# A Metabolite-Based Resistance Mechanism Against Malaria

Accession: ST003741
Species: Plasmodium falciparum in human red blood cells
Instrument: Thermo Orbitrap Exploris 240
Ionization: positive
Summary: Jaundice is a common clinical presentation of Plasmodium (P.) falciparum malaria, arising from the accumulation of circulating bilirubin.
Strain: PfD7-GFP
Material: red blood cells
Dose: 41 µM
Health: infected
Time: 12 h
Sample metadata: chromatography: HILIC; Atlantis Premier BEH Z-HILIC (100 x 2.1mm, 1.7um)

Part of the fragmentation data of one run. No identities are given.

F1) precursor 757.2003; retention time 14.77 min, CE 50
84.0806 55
86.0965 41
110.0715 100
129.1023 35

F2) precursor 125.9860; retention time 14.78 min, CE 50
60.0362 35
84.9599 100
108.0446 60

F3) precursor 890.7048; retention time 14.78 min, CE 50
596.4000 100

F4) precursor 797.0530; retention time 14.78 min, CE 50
401.3412 72
407.3036 91
417.8292 75
459.6846 72
459.8811 73
481.2343 93
499.3974 100
517.8069 71
523.7507 72
575.4810 75
576.5906 80
718.7396 84
731.5438 77
768.3858 71
790.8630 75

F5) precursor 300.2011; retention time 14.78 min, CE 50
50.7955 90
78.7242 100
84.7950 90
94.6891 92
150.8928 85
228.4289 100

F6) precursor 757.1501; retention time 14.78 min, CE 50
84.0806 76
86.0965 58
110.0718 100
120.0811 32
129.1030 29
248.9321 27
611.3817 38
623.1243 31

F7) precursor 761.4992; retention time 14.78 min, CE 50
82.4508 45
185.7411 51
228.4315 100

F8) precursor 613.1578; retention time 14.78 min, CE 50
69.1461 84
131.3802 100
137.8951 87
187.1123 85

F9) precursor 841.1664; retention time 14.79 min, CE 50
1657.3287 100
2221.9802 92

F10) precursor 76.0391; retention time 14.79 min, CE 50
44.2443 53
49.0846 66
49.5408 53
54.0690 67
76.0390 100

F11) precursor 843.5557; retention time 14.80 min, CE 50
823.2711 100

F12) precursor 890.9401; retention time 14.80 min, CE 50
408.4373 83
607.3501 75
767.4475 100

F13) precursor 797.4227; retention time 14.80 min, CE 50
405.6050 92
407.2101 82
452.6176 77
453.0804 94
462.0747 99
462.1619 78
473.0657 100
491.7785 81
516.6490 82
567.1441 96
620.2242 97
662.8154 87
720.3945 82
748.6841 90
750.3058 89

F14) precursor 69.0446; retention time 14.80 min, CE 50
57.7786 10
62.8356 12
69.0447 100

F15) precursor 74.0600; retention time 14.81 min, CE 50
46.0651 100
74.0604 8

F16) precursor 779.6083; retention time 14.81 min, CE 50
418.0825 70
425.3291 64
478.6664 67
513.4485 63
518.7311 82
523.9828 79
527.4128 63
532.1732 66
547.4064 80
581.3732 62
600.2361 100
618.3456 74
633.1337 88
663.3942 73
674.5107 73
714.8378 60
723.8799 86
741.2835 91
753.4753 79
768.8777 74

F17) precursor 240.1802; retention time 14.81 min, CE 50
50.0647 94
54.3417 88
57.6814 93
67.6083 93
72.6775 76
89.2448 85
228.4244 100
229.9013 99

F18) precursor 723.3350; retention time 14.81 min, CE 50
83.0600 43
84.0806 68
86.0964 49
100.1377 45
110.0713 100
120.0811 54
129.1021 77
133.9280 38
171.1598 37
172.1968 42
242.8323 45

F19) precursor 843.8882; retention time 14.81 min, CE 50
521.0581 100

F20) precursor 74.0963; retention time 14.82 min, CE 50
46.0651 11
74.0964 100

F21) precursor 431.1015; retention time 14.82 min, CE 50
52.5518 39
81.8379 41
84.0442 63
134.4729 42
136.3622 53
177.0329 100
231.0441 54
383.5836 42

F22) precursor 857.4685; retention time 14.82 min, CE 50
442.6804 78
483.6894 94
484.9091 93
519.2115 81
525.6004 76
534.9976 79
536.3792 77
550.8348 80
552.0499 87
603.4889 75
608.8511 85
608.9735 90
630.5833 95
666.5833 76
725.9293 91
761.2593 77
793.1970 100
804.3458 76

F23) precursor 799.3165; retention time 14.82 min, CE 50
753.6763 100

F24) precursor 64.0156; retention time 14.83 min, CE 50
40.2921 89
40.5831 81
41.6362 76
41.9917 68
42.7490 89
42.9702 76
43.6669 75
46.7023 75
47.8922 81
49.0559 58
49.3322 75
50.6984 82
52.1901 75
53.4933 100
54.5884 89
54.6322 77
57.4125 83
58.2658 77
59.6014 77

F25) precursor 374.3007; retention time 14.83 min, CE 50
56.1738 100
106.2295 96
123.5977 95
168.2548 88
205.3290 92

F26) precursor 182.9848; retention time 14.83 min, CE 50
47.6322 72
113.9640 100
127.5165 74
147.8297 69

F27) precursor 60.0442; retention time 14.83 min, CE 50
42.0337 2
43.0178 38
60.0444 100

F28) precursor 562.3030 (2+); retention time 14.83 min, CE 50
176.2145 100
588.0747 93

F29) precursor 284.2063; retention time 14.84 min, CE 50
75.0586 87
130.4495 78
228.4173 100

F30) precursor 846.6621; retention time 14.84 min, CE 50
110.0714 100
129.1031 32
148.1927 29
331.1077 30
661.1439 33
843.4826 29

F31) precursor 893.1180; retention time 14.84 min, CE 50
401.1600 100
777.9353 84

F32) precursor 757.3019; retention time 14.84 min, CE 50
84.0806 91
86.0961 59
110.0711 100
120.0815 38
125.0963 29
131.9102 32
220.9270 28

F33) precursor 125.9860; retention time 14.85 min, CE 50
84.0248 48
84.9595 100
108.0453 70

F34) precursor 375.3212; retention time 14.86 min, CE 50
70.4430 72
72.1025 80
81.4520 100
145.7437 100
161.4720 92
304.5636 94
355.0066 89

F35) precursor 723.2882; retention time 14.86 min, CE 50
84.0807 41
86.0962 36
110.0711 100
384.4443 35

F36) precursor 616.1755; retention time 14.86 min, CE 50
68.9890 16
368.2888 20
497.1407 41
498.1504 85
557.1674 91
592.3693 21
616.1717 100

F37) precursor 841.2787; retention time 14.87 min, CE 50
441.7444 100

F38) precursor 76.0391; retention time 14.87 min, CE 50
47.3645 58
49.7146 54
53.9565 49
73.5920 55
76.0393 100

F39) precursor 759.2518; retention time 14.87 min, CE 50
525.2543 90
711.6592 100
753.6004 95

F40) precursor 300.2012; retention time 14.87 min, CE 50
55.3765 97
73.1477 81
139.3483 81
145.3943 79
147.1289 82
163.2831 84
198.5453 85
248.1646 100
